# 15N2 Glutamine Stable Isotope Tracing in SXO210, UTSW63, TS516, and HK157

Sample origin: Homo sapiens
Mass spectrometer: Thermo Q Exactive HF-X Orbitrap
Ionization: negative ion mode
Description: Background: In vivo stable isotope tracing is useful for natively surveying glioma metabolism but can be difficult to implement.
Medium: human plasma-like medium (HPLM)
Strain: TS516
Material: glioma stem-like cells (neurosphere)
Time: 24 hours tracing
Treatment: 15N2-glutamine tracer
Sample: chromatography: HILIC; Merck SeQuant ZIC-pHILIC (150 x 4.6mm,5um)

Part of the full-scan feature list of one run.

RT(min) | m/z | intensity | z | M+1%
14.80 | 246.981 | 8.2e4 | - | -
14.80 | 78.919 | 6.8e4 | - | -
14.80 | 85.004 | 4.4e4 | - | -
14.82 | 384.831 | 5.6e5 | - | -
14.82 | 240.059 | 4.9e5 | - | -
14.82 | 224.028 | 4.2e5 | - | -
14.82 | 165.986 | 3.9e5 | - | -
14.82 | 225.025 | 2.7e5 | - | -
14.82 | 91.022 | 2.1e5 | - | -
14.82 | 313.078 | 1.7e5 | - | -
14.82 | 385.011 | 1.2e5 | - | -
14.82 | 402.084 | 1.2e5 | 1 | 34
14.82 | 297.047 | 1.1e5 | - | -
14.82 | 75.962 | 8.1e4 | - | -
14.82 | 169.006 | 6.8e4 | - | -
14.82 | 197.058 | 6.5e4 | - | -
14.82 | 168.973 | 6.2e4 | - | -
14.82 | 116.997 | 6.0e4 | - | -
14.82 | 168.971 | 5.3e4 | - | -
14.82 | 225.007 | 5.0e4 | - | -
14.86 | 94.980 | 7.5e5 | - | -
14.96 | 384.827 | 3.0e5 | - | -
14.96 | 240.063 | 1.9e5 | - | -
14.96 | 224.031 | 1.5e5 | - | -
14.98 | 385.112 | 5.0e5 | - | -
14.98 | 384.956 | 4.5e5 | - | -
14.98 | 196.984 | 2.2e5 | - | -
14.98 | 224.842 | 7.0e4 | - | -
14.98 | 362.969 | 6.6e4 | - | -
14.98 | 221.049 | 5.5e4 | - | -
15.00 | 165.986 | 3.7e5 | - | -
15.00 | 384.926 | 7.2e4 | - | -
15.02 | 169.029 | 5.0e5 | 1 | 5
15.02 | 384.959 | 4.3e5 | - | -
15.02 | 76.988 | 3.4e5 | - | -
15.02 | 80.917 | 7.1e4 | - | -
15.02 | 84.009 | 6.1e4 | - | -
15.02 | 75.962 | 5.9e4 | - | -
15.04 | 92.011 | 1.4e5 | - | -
15.06 | 224.844 | 9.3e4 | - | -
15.12 | 168.996 | 1.0e5 | - | -
15.15 | 168.986 | 6.0e5 | - | -
15.15 | 385.106 | 1.4e5 | - | -
15.17 | 168.949 | 7.4e5 | - | -
15.17 | 94.993 | 1.7e5 | - | -
15.21 | 168.986 | 6.5e5 | - | -
15.21 | 73.029 | 3.5e5 | 1 | 4
15.21 | 136.015 | 1.4e5 | - | -
15.21 | 185.010 | 7.3e4 | - | -
15.21 | 185.994 | 5.9e4 | - | -
15.21 | 223.037 | 4.9e4 | - | -
15.23 | 384.957 | 4.4e5 | - | -
15.29 | 168.949 | 4.5e5 | - | -
15.31 | 384.983 | 8.3e5 | - | -
15.31 | 169.030 | 5.9e5 | - | -
15.31 | 168.994 | 4.3e5 | - | -
15.33 | 73.029 | 4.9e5 | - | -
15.33 | 178.030 | 5.9e4 | - | -
15.35 | 169.029 | 6.3e5 | - | -
15.35 | 168.948 | 5.3e5 | - | -
15.43 | 313.078 | 1.7e5 | - | -
15.43 | 237.080 | 1.2e5 | - | -
15.43 | 88.040 | 6.9e4 | - | -
15.43 | 121.030 | 5.6e4 | - | -
15.44 | 87.045 | 8.9e5 | 1 | 4
15.44 | 165.040 | 3.3e5 | - | -
15.44 | 165.986 | 3.3e5 | - | -
15.44 | 98.024 | 2.5e5 | - | -
15.44 | 224.028 | 2.4e5 | - | -
15.44 | 86.025 | 2.3e5 | - | -
15.44 | 240.059 | 2.2e5 | - | -
15.44 | 196.059 | 2.0e5 | - | -
15.44 | 96.977 | 1.8e5 | - | -
15.44 | 164.061 | 1.8e5 | - | -
15.44 | 92.025 | 1.8e5 | - | -
15.44 | 91.022 | 1.7e5 | - | -
15.44 | 96.244 | 1.6e5 | - | -
15.44 | 107.025 | 1.5e5 | - | -
15.44 | 196.984 | 1.5e5 | - | -
15.44 | 82.030 | 1.4e5 | - | -
15.44 | 136.051 | 1.4e5 | - | -
15.44 | 101.062 | 1.3e5 | - | -
15.44 | 102.064 | 1.3e5 | - | -
15.44 | 96.009 | 1.3e5 | - | -
15.44 | 114.019 | 1.2e5 | - | -
15.44 | 99.020 | 1.1e5 | - | -
15.44 | 125.035 | 1.1e5 | - | -
15.44 | 224.845 | 1.1e5 | - | -
15.44 | 246.981 | 9.9e4 | - | -
15.44 | 92.011 | 9.7e4 | - | -
15.44 | 297.047 | 9.3e4 | - | -
15.44 | 96.245 | 9.3e4 | - | -
15.44 | 123.056 | 9.1e4 | - | -
15.44 | 334.974 | 6.7e4 | - | -
15.44 | 400.966 | 6.1e4 | - | -
15.44 | 137.035 | 6.1e4 | - | -
15.44 | 121.040 | 5.7e4 | - | -
15.44 | 145.052 | 5.6e4 | - | -
15.44 | 126.031 | 5.0e4 | - | -
15.44 | 157.052 | 4.5e4 | - | -
